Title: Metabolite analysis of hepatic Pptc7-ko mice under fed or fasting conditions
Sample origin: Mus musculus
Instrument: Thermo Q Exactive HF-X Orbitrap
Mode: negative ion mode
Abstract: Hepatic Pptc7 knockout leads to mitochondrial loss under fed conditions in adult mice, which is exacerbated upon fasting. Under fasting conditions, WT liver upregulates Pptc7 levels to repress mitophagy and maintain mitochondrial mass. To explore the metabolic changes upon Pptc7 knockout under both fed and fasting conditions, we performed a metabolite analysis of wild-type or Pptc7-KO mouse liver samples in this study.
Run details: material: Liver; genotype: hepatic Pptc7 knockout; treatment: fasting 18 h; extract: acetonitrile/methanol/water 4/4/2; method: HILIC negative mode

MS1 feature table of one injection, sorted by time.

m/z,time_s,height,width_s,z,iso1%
462.1102,685,1.3e6,5,1,24
540.0875,685,6.9e5,5,1,29
332.1713,685,6.7e5,5,-,-
220.0643,686,2.8e6,4,1,8
76.9689,686,8.0e5,6,-,-
231.0270,686,6.3e5,7,-,-
101.0597,686,1.3e6,6,-,-
426.1616,686,8.6e5,5,1,19
83.0492,686,7.3e5,5,-,-
155.1242,686,6.9e5,12,-,-
167.0317,686,6.6e5,5,-,-
95.9791,688,8.8e5,28,-,-
156.9432,688,7.5e5,18,-,-
236.9526,688,2.2e6,13,1,24
315.9267,688,1.9e6,11,-,-
237.9499,688,1.7e6,13,-,-
247.0567,688,1.6e6,5,1,9
505.9880,688,1.6e6,5,1,13
243.0270,688,9.8e5,3,-,-
293.9449,688,7.4e5,16,-,-
314.9298,689,3.2e6,11,-,-
467.0345,689,2.3e6,3,1,17
312.8984,689,1.8e6,14,-,-
392.9073,689,1.4e6,10,-,-
373.8972,689,7.8e5,10,-,-
310.9559,689,6.1e5,18,-,-
259.0221,690,5.2e6,4,1,8
234.9210,690,3.4e6,16,-,-
79.9563,690,3.2e6,2,-,-
288.9086,690,1.5e6,13,-,-
111.9461,690,1.4e6,4,-,-
155.9460,690,1.1e6,19,1,16
391.9080,690,6.1e6,11,-,-
292.9456,690,5.1e6,17,-,-
174.9537,690,4.9e6,16,-,-
252.4853,690,4.5e6,3,-,-
286.9117,690,3.5e6,12,-,-
430.8350,690,3.1e6,12,1,29
311.9013,690,2.7e6,15,-,-
293.8907,690,2.4e6,15,-,-
508.8123,690,1.5e6,12,1,38
412.8244,690,1.2e6,12,1,37
91.0291,690,1.2e6,10,-,-
233.9776,690,1.0e6,19,1,25
364.8888,690,8.2e5,11,1,21
393.9039,690,8.2e5,11,1,14
352.8572,690,6.9e5,15,-,-
233.9237,691,5.3e6,16,-,-
156.9975,691,3.8e6,97,-,-
294.8877,691,1.5e6,15,-,-
469.8852,691,1.4e6,10,1,25
157.0050,691,1.4e6,74,-,-
550.7687,691,9.7e5,11,-,-
254.9607,691,9.3e5,13,-,-
234.9754,691,8.8e5,19,-,-
448.8457,691,7.7e5,6,1,29
294.9419,691,5.8e5,16,-,-
307.1144,693,9.2e5,5,-,-
350.8602,693,6.7e5,15,1,23
546.0750,693,5.9e6,3,2,39
290.0991,693,4.6e6,2,1,7
272.8830,693,4.6e6,2,-,-
195.0502,693,4.5e6,4,1,6
115.0026,693,4.0e6,3,1,5
518.0049,693,3.9e6,4,1,28
195.9050,693,3.6e6,3,-,-
261.0724,693,2.7e6,2,-,-
444.9871,693,2.4e6,2,-,-
442.0589,693,2.3e6,2,-,-
326.9606,693,2.1e6,2,-,-
365.9825,693,1.7e6,3,-,-
111.0075,693,1.7e6,2,-,-
411.1279,693,1.7e6,3,2,33
585.0637,693,1.4e6,2,-,-
232.0100,693,1.4e6,4,-,-
192.9107,693,1.3e6,2,-,-
461.9736,693,1.3e6,3,-,-
196.9026,693,1.2e6,3,-,-
275.0882,693,1.2e6,2,-,-
557.0649,693,1.0e6,3,-,-
273.8828,693,9.7e5,2,-,-
318.5112,693,9.5e5,5,-,-
274.8800,693,9.1e5,16,-,-
290.9673,693,8.0e5,3,-,-
595.9825,693,7.9e5,2,-,-
330.9889,693,7.6e5,2,-,-
383.9938,693,6.7e5,3,-,-
477.9995,693,6.2e5,2,-,-
135.0173,693,5.9e5,3,-,-
652.2102,693,5.9e5,2,-,-
334.1252,693,5.8e5,5,-,-
88.9869,694,5.9e6,2,-,-
288.0056,694,5.5e6,3,-,-
248.9833,694,3.8e6,2,-,-
232.9519,694,3.2e6,2,-,-
547.0563,694,2.7e6,3,2,45
422.0172,694,2.0e6,3,-,-
165.0396,694,1.7e6,12,-,-
400.0211,694,1.7e6,3,-,-
298.0330,694,1.6e6,3,-,-
198.9575,694,1.3e6,3,-,-
378.0258,694,1.2e6,2,-,-
574.0720,694,1.1e6,3,-,-
310.9295,694,1.0e6,2,-,-
336.9995,694,9.7e5,3,-,-
556.0621,694,8.8e5,3,2,54
129.0183,694,8.5e5,13,-,-
205.0347,694,8.5e5,14,-,-
212.9619,694,8.3e5,2,-,-
401.0055,694,6.5e5,2,-,-
154.9742,694,5.7e6,3,-,-
244.9520,694,5.2e6,2,-,-
384.0323,694,3.5e6,5,1,10
156.9354,694,2.8e6,11,-,-
565.0677,694,1.7e6,3,2,40
322.9294,694,1.3e6,2,-,-
209.0297,694,1.3e6,12,-,-
184.9848,694,1.3e6,11,-,-
226.9414,694,1.3e6,2,-,-
91.0291,694,1.1e6,9,-,-
192.0172,694,9.7e5,4,-,-
356.3868,694,8.6e5,3,-,-
361.6041,694,7.8e5,5,-,-
422.0872,695,5.7e6,5,1,16
579.9611,695,2.6e6,3,1,21
367.9715,695,1.4e6,3,-,-
274.1294,695,1.1e6,5,-,-
329.9871,695,7.1e5,2,-,-
573.0857,695,6.8e5,3,-,-
324.9182,695,6.2e5,2,-,-
261.0377,695,6.0e5,4,-,-
460.0276,696,4.8e6,3,1,14
519.9937,696,3.8e6,3,1,12
482.0092,696,2.1e6,3,-,-
308.0050,696,1.4e6,3,-,-
725.1084,696,1.1e6,3,-,-
428.1310,696,8.0e5,3,-,-
292.9232,697,3.9e6,4,-,-
273.0016,697,1.5e6,5,-,-
158.9245,697,1.4e6,4,-,-
197.8943,697,1.1e6,10,1,14
257.1139,697,1.1e6,4,-,-
334.8795,697,3.2e6,5,-,-
314.9043,697,2.3e6,4,-,-
336.0158,697,2.2e6,3,-,-
198.9172,697,1.4e6,6,-,-
454.8120,697,1.2e6,6,1,15
336.8866,697,7.5e5,5,-,-
373.1013,697,6.9e5,4,-,-
268.9830,697,6.1e5,8,-,-
414.8456,697,5.8e5,3,-,-
394.8449,698,2.4e6,6,1,16
452.8235,698,2.4e6,9,-,-
332.8891,698,1.7e6,8,1,10
514.7787,698,1.4e6,6,1,25
255.9125,698,1.3e6,9,-,-
410.8661,698,1.3e6,8,1,17
256.9097,698,1.1e6,9,-,-
276.8949,698,9.4e5,9,-,-
412.8825,698,7.8e5,3,-,-
679.1934,698,6.2e5,5,-,-
78.9713,698,6.2e5,9,-,-
78.9457,698,6.1e5,10,-,-
96.9067,698,3.4e6,7,-,-
88.0394,698,1.6e6,6,-,-
78.9125,698,1.4e6,9,-,-
79.0027,698,8.3e5,5,-,-
96.9519,699,1.5e6,7,-,-
236.9023,699,6.1e6,9,-,-
296.8690,699,4.6e6,9,-,-
512.7903,699,2.5e6,7,1,28
572.7577,699,9.7e5,6,1,19
275.8719,699,9.0e5,6,-,-
590.7681,699,6.7e5,9,1,38
303.1306,699,6.7e5,5,-,-
356.8348,699,6.1e5,9,-,-
299.1010,699,5.9e5,5,-,-
392.8564,700,5.6e6,8,1,15
274.8721,700,5.1e6,7,-,-
432.0494,700,4.7e6,5,1,13
315.8789,700,2.6e6,9,-,-
352.8491,700,2.1e6,6,-,-
166.0171,700,2.0e6,10,-,-
316.8757,700,1.8e6,9,-,-
152.0014,700,1.8e6,10,-,-
319.0908,700,1.7e6,4,1,11
510.0267,700,1.7e6,4,1,19
470.8338,700,1.5e6,9,1,23
272.9236,700,1.3e6,9,-,-
494.7800,700,1.1e6,8,1,28
530.8010,700,8.6e5,6,-,-
503.9992,700,7.2e5,12,-,-
398.1195,700,7.1e5,4,-,-
452.0492,700,6.8e5,4,-,-
135.0289,701,2.7e6,12,-,-
781.2535,702,2.0e6,4,1,36
390.1231,702,1.7e6,4,2,37
652.1037,702,1.1e6,5,1,25
261.1088,702,6.3e5,5,-,-
372.0136,702,6.0e5,5,-,-
313.8903,702,6.1e6,6,-,-
235.9128,702,5.9e6,7,1,21
426.8891,702,5.8e6,5,1,21
236.9101,702,4.4e6,8,-,-
504.8666,702,2.2e6,6,1,26
432.8238,702,1.5e6,7,1,28
248.9833,702,1.5e6,6,-,-
188.0557,702,1.3e6,10,-,-
486.6706,702,1.1e6,3,2,37
356.8979,702,8.6e5,5,-,-
338.8867,702,8.6e5,6,-,-
354.8723,702,7.5e5,6,-,-
448.0036,702,6.8e5,3,-,-
416.8645,702,6.8e5,5,-,-
167.0123,702,6.3e5,15,-,-
135.9441,702,5.9e5,7,-,-
128.0343,703,5.4e6,15,-,-
117.0183,703,3.0e6,8,-,-
486.8560,703,3.0e6,6,1,24
270.9346,703,2.9e6,7,-,-
314.8880,703,2.5e6,3,-,-
468.8451,703,2.1e6,6,1,27
79.9563,703,2.1e6,4,-,-
336.8983,703,1.6e6,6,1,24
450.8350,703,1.6e6,8,1,28
174.7964,703,1.4e6,9,-,-
147.0290,703,1.3e6,13,-,-
295.8796,703,1.1e6,7,-,-
196.9026,703,1.0e6,6,-,-
192.9106,703,1.0e6,5,-,-
175.0939,703,9.8e5,9,-,-
564.8333,703,9.6e5,6,1,39
240.5154,703,9.0e5,3,-,-
582.8443,703,8.4e5,4,1,29
279.5041,703,7.8e5,2,-,-
252.6637,703,7.6e5,6,3,41
203.0667,703,7.5e5,3,-,-
189.0510,704,6.0e6,3,1,5
195.9051,704,3.1e6,6,1,8
116.9275,704,2.0e6,7,-,-
336.9997,704,1.1e6,5,-,-
130.9563,704,7.7e5,6,-,-
296.8772,704,6.6e5,7,-,-
334.8721,704,6.4e5,5,-,-
140.9075,704,6.1e5,10,-,-
260.5128,704,4.5e6,3,2,16
272.8831,704,3.2e6,7,-,-
522.0333,704,2.1e6,3,1,26
350.8601,704,6.9e5,5,-,-
273.8827,704,6.8e5,6,-,-
386.4842,704,6.5e5,2,-,-
259.0221,705,5.3e6,8,1,7
208.9340,705,4.2e6,4,-,-
347.4954,705,2.3e6,2,2,31
311.9014,705,1.8e6,7,-,-
210.9310,705,1.7e6,4,-,-
293.8908,705,1.5e6,6,-,-
430.8354,705,1.4e6,4,1,26
338.4901,705,1.2e6,2,-,-
442.0166,705,1.1e6,4,-,-
229.0825,705,9.0e5,4,-,-
208.5342,705,9.0e5,4,-,-
294.8882,705,8.4e5,7,-,-
377.4788,705,6.0e5,2,-,-
492.6532,705,5.8e5,3,-,-
370.8683,705,5.3e6,5,1,25
233.9238,705,4.0e6,10,-,-
292.9456,705,3.8e6,10,-,-
234.9209,705,2.8e6,7,-,-
484.0485,705,1.7e6,3,-,-
286.9117,705,1.1e6,4,-,-
554.1230,705,1.1e6,3,1,19
508.8123,705,6.2e5,3,1,41
293.9451,705,6.2e5,8,-,-
391.9080,706,2.1e6,3,1,21
500.0224,706,1.8e6,4,1,16
314.9297,706,1.2e6,3,-,-
200.0557,706,1.2e6,4,-,-
236.9527,706,1.0e6,3,1,24
237.9500,706,8.3e5,3,-,-
315.9267,706,7.9e5,4,-,-
95.9792,707,6.4e5,13,-,-
91.0291,707,1.1e6,7,-,-
487.0998,708,5.4e6,4,1,17
88.0393,708,1.4e6,3,-,-
174.9534,709,5.0e6,7,-,-
333.0283,709,4.9e6,4,2,23
547.1211,709,4.0e6,4,1,19
585.0768,709,2.6e6,4,1,14
742.0684,709,2.5e6,4,1,23
334.0259,709,2.4e6,4,2,31
667.0639,709,2.4e6,5,1,35
705.0201,709,1.3e6,4,1,33
620.0199,709,1.1e6,4,1,17
174.9609,709,9.7e5,5,-,-
780.0244,709,9.3e5,4,1,27
306.0664,709,4.5e6,4,2,23
272.0885,710,8.4e5,4,-,-
156.9434,710,7.4e5,11,-,-
687.0562,710,4.5e6,3,1,27
316.0593,710,3.9e6,3,2,25
325.0445,710,3.6e6,3,-,-
725.0125,710,2.3e6,4,1,31
633.1265,710,1.6e6,4,-,-
671.0838,710,9.0e5,3,1,18
709.0398,710,8.1e5,4,1,22
342.0164,710,8.1e5,3,-,-
304.0605,710,7.3e5,4,-,-
325.5459,710,7.0e5,3,-,-
411.0290,710,6.9e5,4,-,-
430.0065,710,6.0e5,2,2,48
335.0374,711,3.6e6,3,2,25
344.0222,711,2.3e6,3,2,29
162.9390,711,4.8e6,7,-,-
74.0236,711,2.2e6,19,-,-
88.0393,711,1.4e6,6,-,-
85.0033,711,8.2e5,21,-,-
157.1198,712,1.8e6,2,-,-
111.9461,712,3.4e6,3,-,-
134.0462,712,1.7e6,31,-,-
116.0244,712,1.4e6,222,-,-
167.0123,712,1.1e6,3,-,-
196.9441,712,6.2e5,15,-,-
292.9236,714,1.5e6,14,-,-
347.0430,714,4.4e6,4,1,10
384.9990,714,2.3e6,4,1,14
482.9760,714,1.6e6,4,-,-
580.9530,714,6.5e5,4,-,-
187.0008,715,8.8e5,9,-,-
157.1158,716,5.7e6,11,1,6
157.0253,716,3.4e6,6,1,6
330.8793,716,2.6e6,12,-,-
255.9709,716,2.2e6,9,1,14
428.8561,716,2.0e6,10,1,9
648.8758,716,1.7e6,6,-,-
549.9022,716,1.6e6,7,-,-
390.9008,716,1.2e6,10,-,-
88.0393,716,1.2e6,8,-,-
744.8530,716,1.2e6,6,-,-
526.8332,716,1.1e6,9,-,-
602.8215,716,8.1e5,8,1,20
746.8514,716,6.3e5,7,-,-
353.9480,716,4.6e6,7,-,-
139.9746,716,2.7e6,11,-,-
453.8963,716,6.5e5,7,-,-
256.9656,717,4.6e6,10,-,-
157.4740,717,9.7e5,7,-,-
132.9454,717,8.9e5,14,-,-
338.9290,717,8.1e5,8,-,-
68.0131,717,6.9e5,10,-,-
156.5083,718,1.1e6,6,-,-
646.8759,718,3.6e6,6,1,15
356.9399,718,7.2e5,8,-,-
686.8110,718,6.2e5,7,-,-
550.8974,719,3.5e6,7,-,-
451.9251,719,3.0e6,7,-,-
408.9111,719,1.4e6,10,-,-
310.9342,719,1.2e6,10,-,-
355.9191,719,9.4e5,7,-,-
564.8657,719,9.4e5,10,1,19
454.9180,719,9.0e5,6,-,-
453.9230,719,8.9e5,6,-,-
504.8447,719,8.1e5,10,-,-
332.8773,719,6.9e5,11,-,-
436.9062,719,5.8e5,6,-,-
532.9247,719,3.5e6,8,1,15
338.9683,719,1.7e6,11,-,-
466.8886,719,1.7e6,11,-,-
368.9115,719,1.6e6,12,1,15
406.8677,719,1.5e6,11,-,-
630.9020,719,1.3e6,8,1,15
506.8880,719,9.6e5,7,-,-
428.8775,719,6.8e5,14,-,-
308.8905,719,6.6e5,12,-,-
337.9742,721,1.1e6,11,-,-
330.9558,722,7.1e5,15,-,-
392.9371,722,6.1e5,6,-,-
134.0461,722,1.5e6,14,-,-
327.0960,722,9.3e5,4,1,17
314.9055,722,8.6e5,7,-,-
365.0517,722,6.5e5,4,-,-
156.8873,722,5.9e5,3,-,-
162.9390,723,3.2e6,7,-,-
289.1403,723,2.0e6,3,1,16
91.0291,723,1.0e6,8,-,-
390.8932,723,6.3e5,5,-,-
516.9504,724,1.2e6,10,1,15
155.1244,724,6.3e5,16,-,-
111.9461,724,6.1e5,3,-,-
420.9718,725,8.3e5,10,-,-
141.1232,726,6.0e6,6,-,-
154.8757,727,8.8e5,11,-,-
141.4285,727,8.6e5,5,-,-
418.9739,727,4.6e6,11,1,15
178.9719,727,4.5e6,15,-,-
500.9768,727,2.8e6,6,1,12
582.9800,727,1.5e6,5,1,15
140.6055,727,9.4e5,4,-,-
380.9345,727,8.8e5,8,-,-
278.9862,727,8.3e5,9,-,-
